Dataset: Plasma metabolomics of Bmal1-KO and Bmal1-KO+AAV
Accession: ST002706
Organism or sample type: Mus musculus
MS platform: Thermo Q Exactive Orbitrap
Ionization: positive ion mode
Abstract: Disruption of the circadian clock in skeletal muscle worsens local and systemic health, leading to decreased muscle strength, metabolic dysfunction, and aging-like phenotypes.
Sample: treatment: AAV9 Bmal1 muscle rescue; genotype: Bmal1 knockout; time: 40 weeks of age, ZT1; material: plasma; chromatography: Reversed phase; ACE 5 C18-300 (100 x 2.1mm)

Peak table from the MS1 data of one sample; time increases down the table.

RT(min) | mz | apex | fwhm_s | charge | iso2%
8.89 | 81.521 | 3.2e5 | 9 | - | -
8.89 | 164.037 | 1.3e5 | 3 | - | -
8.90 | 621.839 | 4.4e5 | 3 | 2 | -
8.92 | 290.141 | 1.2e5 | 2 | - | -
8.95 | 469.741 | 1.6e5 | 2 | 2 | -
8.97 | 166.086 | 5.5e5 | 2 | 1 | -
8.97 | 162.091 | 3.8e5 | 3 | 1 | -
8.97 | 120.081 | 3.7e5 | 3 | 1 | -
8.97 | 190.086 | 2.0e5 | 2 | 1 | -
8.97 | 230.078 | 1.3e5 | 2 | 1 | -
8.97 | 107.070 | 4.6e5 | 3 | 1 | -
8.97 | 208.190 | 3.8e5 | 3 | 1 | -
8.97 | 81.521 | 2.9e5 | 9 | - | -
8.97 | 180.159 | 2.1e5 | 3 | - | -
8.98 | 89.060 | 1.8e5 | 4 | - | -
8.99 | 146.060 | 4.4e5 | 3 | 1 | -
9.00 | 165.091 | 1.7e5 | 3 | - | -
9.00 | 245.128 | 1.5e5 | 3 | 1 | -
9.02 | 260.185 | 2.9e5 | 3 | 1 | -
9.02 | 197.117 | 1.4e5 | 3 | 1 | -
9.04 | 223.096 | 1.2e5 | 3 | 1 | -
9.05 | 233.091 | 1.1e6 | 3 | 1 | -
9.05 | 130.065 | 2.5e5 | 3 | - | -
9.06 | 218.138 | 4.7e5 | 3 | 1 | -
9.07 | 261.993 | 1.6e5 | 3 | 1 | -
9.08 | 246.019 | 7.4e5 | 3 | 1 | 4
9.08 | 238.107 | 5.6e5 | 3 | 1 | -
9.08 | 162.054 | 3.6e5 | 2 | 1 | -
9.09 | 233.128 | 8.5e5 | 3 | - | -
9.09 | 255.109 | 6.7e5 | 3 | 1 | -
9.09 | 367.688 | 6.5e5 | 3 | 2 | -
9.09 | 734.370 | 3.1e5 | 3 | 1 | 11
9.10 | 271.083 | 2.6e5 | 3 | 1 | 8
9.10 | 304.211 | 1.2e5 | 3 | 1 | -
9.11 | 687.359 | 3.9e5 | 3 | 2 | -
9.11 | 234.132 | 2.0e5 | 4 | 1 | -
9.11 | 239.088 | 5.2e5 | 3 | 1 | -
9.11 | 262.164 | 2.1e5 | 3 | 1 | -
9.12 | 217.106 | 8.7e5 | 4 | 1 | -
9.13 | 186.112 | 2.0e5 | 3 | 1 | -
9.13 | 165.054 | 1.4e5 | 3 | 1 | -
9.15 | 81.521 | 3.4e5 | 10 | - | -
9.17 | 153.054 | 2.9e5 | 4 | 1 | -
9.17 | 129.127 | 1.3e5 | 225 | - | -
9.19 | 181.085 | 3.1e5 | 3 | 1 | -
9.19 | 423.210 | 2.4e5 | 2 | 2 | -
9.19 | 199.096 | 1.6e5 | 3 | 1 | -
9.21 | 239.138 | 1.5e5 | 3 | 1 | -
9.21 | 201.184 | 1.5e5 | 2 | 1 | -
9.22 | 207.159 | 1.2e5 | 3 | - | -
9.23 | 230.078 | 4.4e5 | 3 | 1 | -
9.23 | 105.070 | 3.7e5 | 3 | 1 | -
9.23 | 133.065 | 2.2e5 | 3 | 1 | -
9.23 | 144.038 | 2.1e5 | 2 | - | -
9.23 | 76.040 | 1.3e5 | 3 | - | -
9.24 | 81.521 | 3.0e5 | 2 | - | -
9.24 | 202.122 | 1.9e5 | 5 | 1 | -
9.25 | 520.265 | 3.9e5 | 2 | 2 | -
9.26 | 106.065 | 1.7e5 | 3 | - | -
9.27 | 81.521 | 3.3e5 | 9 | - | -
9.28 | 178.086 | 4.2e5 | 3 | 1 | -
9.28 | 132.081 | 1.9e5 | 3 | - | -
9.31 | 294.169 | 7.2e5 | 2 | 1 | 2
9.31 | 201.112 | 2.2e5 | 3 | 1 | -
9.31 | 554.260 | 1.2e5 | 3 | 1 | -
9.32 | 197.117 | 1.5e5 | 3 | 1 | -
9.36 | 253.144 | 3.5e5 | 3 | 1 | -
9.36 | 252.158 | 4.3e5 | 3 | 1 | -
9.36 | 292.151 | 1.2e5 | 3 | 1 | -
9.37 | 210.059 | 2.0e5 | 3 | - | -
9.37 | 316.138 | 6.3e5 | 2 | 1 | -
9.37 | 269.089 | 1.8e5 | 2 | 1 | -
9.37 | 263.091 | 1.5e5 | 3 | 1 | -
9.37 | 930.492 | 1.3e5 | 3 | 1 | 15
9.37 | 201.102 | 1.3e5 | 3 | 1 | -
9.38 | 465.749 | 6.3e5 | 4 | 2 | -
9.38 | 321.093 | 1.4e5 | 3 | 1 | -
9.38 | 265.081 | 1.7e5 | 3 | 1 | -
9.40 | 189.112 | 5.1e5 | 3 | 1 | -
9.40 | 125.096 | 4.4e5 | 4 | 1 | -
9.41 | 171.101 | 7.1e5 | 3 | 1 | -
9.41 | 155.059 | 1.4e5 | 2 | - | -
9.41 | 134.071 | 1.3e5 | 3 | - | -
9.41 | 188.070 | 1.6e5 | 3 | 1 | -
9.41 | 160.075 | 1.6e5 | 3 | 1 | -
9.41 | 152.036 | 1.4e5 | 3 | 2 | -
9.41 | 163.544 | 1.3e5 | 3 | 2 | -
9.42 | 130.065 | 2.4e5 | 3 | - | -
9.42 | 293.076 | 1.2e5 | 3 | 1 | -
9.42 | 146.060 | 1.8e5 | 3 | - | -
9.42 | 277.117 | 1.6e5 | 3 | 1 | -
9.44 | 557.791 | 3.9e5 | 3 | 2 | -
9.46 | 516.298 | 1.4e5 | 3 | 1 | -
9.46 | 81.521 | 3.0e5 | 2 | - | -
9.47 | 188.128 | 5.1e5 | 3 | 1 | -
9.47 | 148.075 | 3.4e5 | 3 | 1 | -
9.48 | 109.101 | 3.8e5 | 5 | 1 | -
9.48 | 173.117 | 2.4e5 | 3 | 1 | -
9.48 | 195.099 | 1.4e5 | 4 | - | -
9.50 | 220.136 | 9.5e5 | 3 | 1 | 4
9.50 | 203.109 | 3.4e5 | 3 | 1 | -
9.50 | 81.521 | 3.3e5 | 4 | - | -
9.50 | 239.161 | 2.0e5 | 3 | 1 | -
9.51 | 660.021 | 1.5e5 | 3 | 3 | -
9.52 | 620.323 | 3.0e5 | 2 | 2 | -
9.52 | 247.000 | 2.4e5 | 3 | 1 | -
9.52 | 183.078 | 1.4e5 | 5 | - | -
9.52 | 323.036 | 1.4e5 | 3 | 1 | -
9.53 | 157.122 | 3.4e5 | 5 | 1 | -
9.53 | 436.159 | 5.5e5 | 3 | 1 | 4
9.53 | 243.101 | 3.1e5 | 3 | 1 | -
9.55 | 228.062 | 3.1e5 | 2 | 1 | -
9.55 | 479.752 | 6.4e5 | 3 | 2 | -
9.55 | 103.054 | 1.3e5 | 3 | - | -
9.56 | 188.128 | 2.5e5 | 3 | 1 | -
9.57 | 265.143 | 1.2e5 | 3 | - | -
9.59 | 625.335 | 1.4e5 | 3 | 2 | -
9.60 | 239.138 | 1.4e5 | 3 | - | -
9.65 | 391.690 | 3.4e5 | 2 | 2 | -
9.65 | 782.374 | 1.7e5 | 3 | 1 | 15
9.67 | 81.521 | 4.0e5 | 8 | - | -
9.68 | 218.211 | 6.0e5 | 3 | 1 | -
9.69 | 315.231 | 1.4e5 | 2 | 1 | -
9.69 | 188.128 | 1.7e5 | 3 | - | -
9.70 | 81.521 | 3.4e5 | 4 | - | -
9.71 | 141.091 | 6.8e5 | 7 | 1 | -
9.72 | 165.091 | 1.3e5 | 6 | - | -
9.74 | 201.112 | 1.5e5 | 3 | 1 | -
9.78 | 81.521 | 3.4e5 | 3 | - | -
9.80 | 286.200 | 2.2e5 | 3 | 1 | -
9.82 | 81.521 | 3.6e5 | 5 | - | -
9.84 | 161.096 | 1.4e5 | 4 | 1 | -
9.85 | 178.035 | 1.5e5 | 6 | - | -
9.87 | 367.021 | 1.1e5 | 3 | 1 | -
9.87 | 143.106 | 5.9e5 | 4 | 1 | -
9.88 | 125.096 | 6.5e5 | 3 | 1 | -
9.91 | 81.521 | 3.4e5 | 2 | - | -
9.91 | 207.099 | 1.1e5 | 6 | - | -
9.92 | 202.143 | 1.3e5 | 6 | 1 | -
9.92 | 185.117 | 4.1e5 | 5 | 1 | -
9.92 | 111.081 | 3.8e5 | 6 | 1 | -
9.92 | 167.106 | 2.8e5 | 7 | 1 | -
9.92 | 261.111 | 1.4e5 | 3 | 1 | -
9.92 | 230.174 | 1.2e5 | 5 | 1 | -
9.93 | 156.042 | 4.8e5 | 37 | - | -
9.93 | 286.200 | 4.0e5 | 3 | 1 | -
9.94 | 253.179 | 2.1e5 | 9 | 1 | -
9.94 | 135.101 | 1.6e5 | 226 | - | -
9.94 | 244.154 | 1.5e5 | 3 | 1 | -
9.94 | 233.078 | 5.7e5 | 3 | 1 | -
9.94 | 149.059 | 2.7e5 | 3 | 1 | -
9.94 | 211.096 | 1.8e5 | 3 | 1 | -
9.95 | 107.049 | 2.5e5 | 3 | 1 | -
9.96 | 241.179 | 1.3e5 | 3 | 1 | -
9.97 | 94.546 | 1.5e5 | 88 | - | -
10.00 | 215.127 | 1.8e5 | 3 | 1 | -
10.00 | 788.927 | 1.6e5 | 2 | 2 | -
10.02 | 536.294 | 3.9e5 | 2 | 2 | -
10.02 | 203.127 | 3.2e5 | 3 | 1 | -
10.02 | 223.169 | 2.0e5 | 4 | - | -
10.02 | 498.287 | 1.1e5 | 3 | 1 | -
10.02 | 81.521 | 3.4e5 | 3 | - | -
10.03 | 227.127 | 1.3e5 | 3 | - | -
10.03 | 435.127 | 6.0e5 | 3 | 1 | 4
10.03 | 130.065 | 3.7e5 | 3 | - | -
10.04 | 259.096 | 2.5e5 | 5 | 1 | -
10.04 | 153.127 | 3.6e5 | 4 | 1 | -
10.04 | 738.403 | 1.5e5 | 3 | 2 | -
10.05 | 687.879 | 3.1e5 | 3 | 2 | -
10.07 | 175.169 | 1.5e5 | 3 | 1 | -
10.07 | 535.034 | 1.1e5 | 3 | 1 | 19
10.08 | 122.547 | 4.7e5 | 9 | - | -
10.08 | 81.521 | 3.4e5 | 2 | - | -
10.08 | 231.076 | 2.6e5 | 3 | 1 | -
10.10 | 81.521 | 3.7e5 | 2 | - | -
10.11 | 200.200 | 1.2e5 | 3 | - | -
10.12 | 530.828 | 1.2e5 | 3 | 2 | -
10.13 | 293.076 | 2.3e5 | 3 | 1 | -
10.13 | 141.127 | 2.1e5 | 9 | - | -
10.15 | 81.521 | 4.3e5 | 2 | - | -
10.15 | 183.101 | 3.2e5 | 3 | 1 | -
10.15 | 143.064 | 2.0e5 | 3 | - | -
10.16 | 279.157 | 3.0e5 | 3 | 1 | -
10.16 | 151.544 | 2.8e5 | 3 | 2 | -
10.17 | 121.065 | 3.5e5 | 3 | - | -
10.17 | 326.096 | 3.2e5 | 3 | 1 | -
10.17 | 245.043 | 2.5e5 | 3 | 2 | -
10.17 | 118.065 | 2.4e5 | 3 | - | -
10.17 | 208.059 | 1.5e5 | 3 | - | -
10.17 | 252.156 | 1.5e5 | 2 | - | -
10.17 | 147.044 | 1.1e6 | 3 | 1 | 5
10.17 | 320.088 | 1.1e6 | 2 | 1 | 8
10.17 | 607.222 | 9.7e5 | 2 | 1 | 7
10.17 | 162.054 | 5.1e5 | 3 | 1 | -
10.17 | 107.049 | 3.2e5 | 3 | - | -
10.17 | 327.191 | 2.9e5 | 3 | 1 | -
10.17 | 199.132 | 2.7e5 | 7 | - | -
10.17 | 91.054 | 2.6e5 | 3 | 1 | -
10.17 | 151.111 | 2.3e5 | 54 | - | -
10.17 | 164.069 | 2.2e5 | 3 | - | -
10.17 | 140.036 | 1.7e5 | 3 | - | -
10.17 | 212.164 | 1.7e5 | 2 | - | -
10.17 | 230.174 | 1.6e5 | 3 | - | -
10.17 | 563.258 | 1.5e5 | 2 | 1 | -
10.17 | 197.117 | 1.4e5 | 4 | - | -
10.17 | 77.039 | 1.4e5 | 2 | - | -
10.18 | 162.031 | 9.4e5 | 3 | 2 | -
10.18 | 153.026 | 8.1e5 | 3 | 2 | -
10.18 | 248.052 | 6.8e5 | 2 | 1 | -
10.18 | 585.240 | 5.1e5 | 2 | 1 | 4
10.18 | 223.049 | 2.3e5 | 2 | 2 | -
10.18 | 629.204 | 1.6e5 | 2 | - | -
10.18 | 150.522 | 1.2e5 | 3 | - | -
10.19 | 310.200 | 6.3e5 | 3 | 1 | -
10.19 | 152.560 | 3.2e5 | 3 | - | -
10.19 | 286.201 | 1.4e5 | 3 | - | -
10.20 | 185.153 | 1.8e5 | 4 | - | -
10.20 | 155.106 | 6.4e5 | 4 | 1 | -
10.20 | 265.081 | 6.1e5 | 3 | 1 | -
10.20 | 169.122 | 3.5e5 | 11 | 1 | -
10.21 | 221.091 | 4.3e5 | 3 | 1 | -
10.21 | 203.081 | 3.3e5 | 3 | 1 | -
10.21 | 209.114 | 3.1e5 | 2 | 1 | -
10.21 | 247.070 | 1.7e5 | 3 | 1 | -
10.21 | 213.148 | 1.3e5 | 5 | 1 | -
10.21 | 187.132 | 4.0e5 | 3 | 1 | -
10.22 | 88.076 | 4.6e5 | 84 | - | -
10.22 | 139.111 | 4.1e5 | 252 | - | -
10.22 | 202.143 | 9.8e5 | 2 | 1 | -
10.22 | 157.122 | 5.1e5 | 5 | 1 | -
10.22 | 156.138 | 2.5e5 | 2 | 1 | -
10.22 | 160.133 | 1.6e5 | 3 | - | -
10.22 | 184.133 | 1.2e5 | 2 | - | -
10.24 | 192.047 | 2.1e5 | 3 | 1 | -
10.27 | 135.117 | 2.6e5 | 3 | 1 | -
10.28 | 195.137 | 5.9e5 | 3 | 1 | -
10.28 | 81.521 | 4.1e5 | 2 | - | -
10.35 | 122.547 | 7.4e5 | 1 | - | -
10.35 | 310.019 | 1.6e5 | 3 | 1 | 9
10.36 | 213.146 | 2.6e5 | 3 | 1 | -
10.37 | 191.164 | 3.6e5 | 3 | 1 | -
10.38 | 143.996 | 1.3e5 | 81 | - | -
10.39 | 81.521 | 3.5e5 | 5 | - | -
10.40 | 193.120 | 1.8e5 | 3 | - | -
10.40 | 171.137 | 8.5e5 | 4 | 1 | -
10.40 | 332.242 | 1.2e5 | 3 | 1 | -
10.47 | 88.024 | 1.3e5 | 44 | - | -
10.48 | 130.050 | 1.7e5 | 3 | - | -
10.49 | 81.521 | 3.5e5 | 5 | - | -
10.50 | 288.216 | 5.4e5 | 3 | 1 | -
10.52 | 81.521 | 3.7e5 | 1 | - | -
10.52 | 202.143 | 4.2e5 | 3 | 1 | -
10.56 | 336.216 | 1.2e5 | 3 | 1 | -
10.57 | 310.200 | 5.8e5 | 3 | 1 | -
10.58 | 156.042 | 4.6e5 | 51 | - | -
10.59 | 81.521 | 4.0e5 | 5 | - | -
10.60 | 217.143 | 3.1e5 | 3 | 1 | -
10.60 | 199.132 | 2.3e5 | 3 | 1 | -
10.63 | 224.127 | 3.2e5 | 3 | 1 | -
10.63 | 149.096 | 1.2e5 | 4 | - | -
10.64 | 229.143 | 2.5e5 | 4 | 1 | -
10.64 | 211.132 | 1.4e5 | 5 | 1 | -
10.65 | 299.109 | 7.1e5 | 3 | 1 | -
10.65 | 277.127 | 5.3e5 | 3 | 1 | -
10.65 | 81.521 | 4.0e5 | 2 | - | -
10.65 | 123.080 | 2.9e5 | 5 | - | -
10.65 | 203.091 | 2.1e5 | 3 | 1 | -
10.65 | 322.185 | 1.6e5 | 3 | 1 | -
10.65 | 123.040 | 1.3e5 | 83 | - | -
10.66 | 213.148 | 9.9e5 | 3 | 1 | -
10.66 | 231.158 | 2.2e5 | 3 | 1 | -
10.66 | 248.185 | 1.8e5 | 3 | 1 | -
10.66 | 167.143 | 1.2e5 | 6 | 1 | -
10.66 | 248.167 | 4.9e5 | 3 | 1 | 5
10.66 | 81.521 | 4.4e5 | 5 | - | -
10.66 | 253.141 | 2.4e5 | 3 | 1 | -
10.67 | 155.106 | 6.7e5 | 5 | 1 | -
10.67 | 227.200 | 1.4e5 | 3 | 1 | -
10.67 | 215.164 | 1.2e5 | 5 | 1 | -
10.68 | 267.192 | 1.2e5 | 3 | 1 | -
10.68 | 345.205 | 1.2e5 | 3 | 1 | -
10.68 | 226.143 | 1.7e5 | 3 | 1 | -
10.70 | 244.190 | 9.0e5 | 3 | 1 | -
10.70 | 226.179 | 6.9e5 | 3 | 1 | -
10.70 | 266.172 | 2.5e5 | 3 | 1 | -
10.72 | 130.065 | 1.1e6 | 3 | 1 | -
10.72 | 172.075 | 2.1e5 | 3 | - | -
10.72 | 189.078 | 1.2e5 | 3 | - | -
10.73 | 223.169 | 2.2e5 | 3 | 1 | -
10.74 | 241.179 | 1.2e5 | 3 | 1 | -
10.76 | 373.273 | 1.6e5 | 2 | 1 | -
10.77 | 81.521 | 4.0e5 | 3 | - | -
10.78 | 131.049 | 1.4e5 | 3 | 1 | -
10.79 | 227.163 | 2.6e5 | 3 | 1 | -
10.79 | 149.059 | 2.4e5 | 3 | 1 | -
10.79 | 230.174 | 1.2e5 | 5 | - | -
10.80 | 254.627 | 1.2e5 | 3 | 2 | -
10.82 | 81.521 | 3.4e5 | 1 | - | -
10.82 | 226.143 | 1.7e5 | 3 | 1 | -
10.83 | 237.086 | 1.9e5 | 3 | 1 | -
10.86 | 167.070 | 4.6e5 | 3 | 1 | -
10.90 | 130.050 | 4.6e5 | 3 | 1 | -
10.91 | 201.148 | 4.2e5 | 3 | 1 | -
10.91 | 248.131 | 2.1e5 | 3 | 1 | -
10.91 | 224.127 | 1.0e6 | 3 | 1 | -
10.93 | 211.096 | 6.5e5 | 3 | 1 | -
10.93 | 218.153 | 1.4e5 | 3 | 1 | -
10.95 | 268.224 | 1.2e5 | 3 | 1 | -
10.96 | 109.065 | 1.2e5 | 5 | - | -
10.97 | 81.521 | 3.5e5 | 1 | - | -
10.97 | 228.159 | 2.0e5 | 3 | 1 | -
10.98 | 199.132 | 1.5e5 | 9 | 1 | -
10.99 | 202.216 | 2.8e5 | 3 | 1 | -
11.00 | 237.122 | 1.5e5 | 3 | 1 | -
11.01 | 81.521 | 3.4e5 | 2 | - | -
11.02 | 201.148 | 1.6e5 | 3 | 1 | -
11.03 | 81.521 | 4.1e5 | 1 | - | -
11.05 | 254.135 | 3.0e5 | 2 | 1 | -
11.05 | 81.521 | 4.3e5 | 4 | - | -
11.05 | 86.097 | 4.2e5 | 3 | 1 | -
11.05 | 135.560 | 2.5e5 | 3 | - | -
11.05 | 126.555 | 2.2e5 | 3 | - | -
11.05 | 276.117 | 1.7e5 | 3 | 1 | -
11.05 | 147.068 | 1.5e5 | 2 | - | -
11.06 | 112.076 | 5.2e5 | 3 | 1 | -
11.06 | 158.081 | 3.6e5 | 3 | 1 | -
11.06 | 373.273 | 1.6e5 | 3 | 1 | -
11.07 | 392.286 | 1.2e5 | 5 | 1 | -
11.09 | 169.122 | 3.7e5 | 5 | 1 | -
11.09 | 122.547 | 8.3e5 | 1 | - | -
11.09 | 261.109 | 2.2e5 | 4 | 1 | -
11.10 | 295.226 | 3.0e5 | 3 | 1 | -
11.11 | 331.247 | 3.9e5 | 3 | 1 | -
11.11 | 353.229 | 1.2e5 | 3 | 1 | -
11.11 | 262.237 | 1.1e5 | 3 | 1 | -
11.11 | 81.521 | 3.8e5 | 1 | - | -
11.13 | 346.167 | 6.7e5 | 3 | 1 | 4
11.13 | 512.334 | 2.0e5 | 3 | 1 | -
11.13 | 269.210 | 1.7e5 | 3 | 1 | -
11.13 | 104.107 | 1.5e5 | 3 | - | -
11.14 | 231.158 | 4.9e5 | 3 | 1 | -
11.14 | 167.143 | 1.5e5 | 4 | 1 | -
11.14 | 213.148 | 2.7e5 | 5 | 1 | -
11.15 | 247.132 | 1.2e5 | 3 | - | -
11.16 | 223.169 | 1.3e5 | 8 | 1 | -
11.17 | 81.521 | 3.7e5 | 1 | - | -
11.17 | 274.183 | 2.3e5 | 3 | 1 | 12
11.17 | 489.320 | 1.1e5 | 3 | 1 | -
11.19 | 358.257 | 1.5e5 | 3 | 1 | -
11.20 | 81.521 | 3.6e5 | 3 | - | -
11.20 | 314.231 | 1.5e5 | 3 | 1 | -
11.21 | 261.109 | 4.2e5 | 3 | 1 | -
11.21 | 239.127 | 2.0e5 | 4 | - | -
11.21 | 163.075 | 1.8e5 | 4 | 1 | -
11.22 | 279.231 | 1.6e5 | 3 | 1 | -
11.22 | 295.226 | 1.4e5 | 3 | 1 | -
11.22 | 331.247 | 6.1e5 | 3 | 1 | -
11.22 | 313.236 | 1.5e5 | 3 | - | -
11.22 | 353.229 | 1.4e5 | 3 | 1 | -
11.23 | 243.158 | 1.5e5 | 3 | 1 | -
11.24 | 155.143 | 1.8e5 | 12 | 1 | -
11.24 | 181.158 | 1.5e5 | 3 | 1 | -
11.24 | 185.153 | 8.3e5 | 3 | 1 | -
11.24 | 207.135 | 2.2e5 | 3 | 1 | -
11.24 | 327.140 | 1.9e5 | 3 | 1 | -
11.25 | 192.138 | 5.9e5 | 3 | 1 | -
11.25 | 228.159 | 1.9e5 | 6 | 1 | -
11.25 | 81.521 | 4.0e5 | 3 | - | -
11.26 | 195.174 | 2.1e5 | 3 | 1 | -
11.26 | 177.163 | 1.4e5 | 3 | 1 | -
11.27 | 249.147 | 1.2e5 | 3 | - | -
11.27 | 231.137 | 2.9e5 | 3 | 1 | -
11.28 | 181.085 | 5.1e5 | 3 | 1 | -
11.29 | 81.521 | 4.4e5 | 2 | - | -
11.29 | 274.183 | 6.2e5 | 3 | 1 | 5
11.29 | 253.081 | 2.0e5 | 3 | 1 | -
11.29 | 373.273 | 1.8e5 | 3 | 1 | -
11.29 | 209.091 | 1.7e5 | 3 | - | -
11.30 | 426.320 | 1.4e5 | 3 | 1 | -
11.31 | 135.080 | 1.7e5 | 4 | 1 | -
11.32 | 167.012 | 5.7e5 | 82 | - | -
11.32 | 81.521 | 4.2e5 | 2 | - | -
11.34 | 134.045 | 2.2e5 | 3 | - | -
11.35 | 203.200 | 2.3e5 | 3 | 1 | -
11.35 | 185.189 | 1.3e5 | 3 | - | -
11.35 | 223.132 | 1.3e5 | 3 | - | -
11.36 | 272.185 | 2.7e5 | 3 | 1 | -
11.38 | 183.138 | 2.3e5 | 7 | 1 | -
11.38 | 245.116 | 1.2e5 | 3 | 1 | -
11.40 | 95.044 | 2.2e5 | 83 | - | -
11.43 | 81.521 | 4.6e5 | 6 | - | -
11.44 | 228.159 | 6.3e5 | 3 | 1 | -
11.45 | 197.153 | 2.1e5 | 4 | - | -
11.45 | 153.127 | 4.5e5 | 5 | 1 | -
11.45 | 201.184 | 3.6e5 | 3 | 1 | -
11.45 | 237.146 | 2.6e5 | 5 | 1 | -
11.45 | 134.045 | 2.1e5 | 3 | - | -
11.46 | 135.117 | 1.2e5 | 5 | - | -
11.47 | 228.195 | 7.7e5 | 14 | - | -
11.47 | 102.536 | 3.4e5 | 82 | - | -
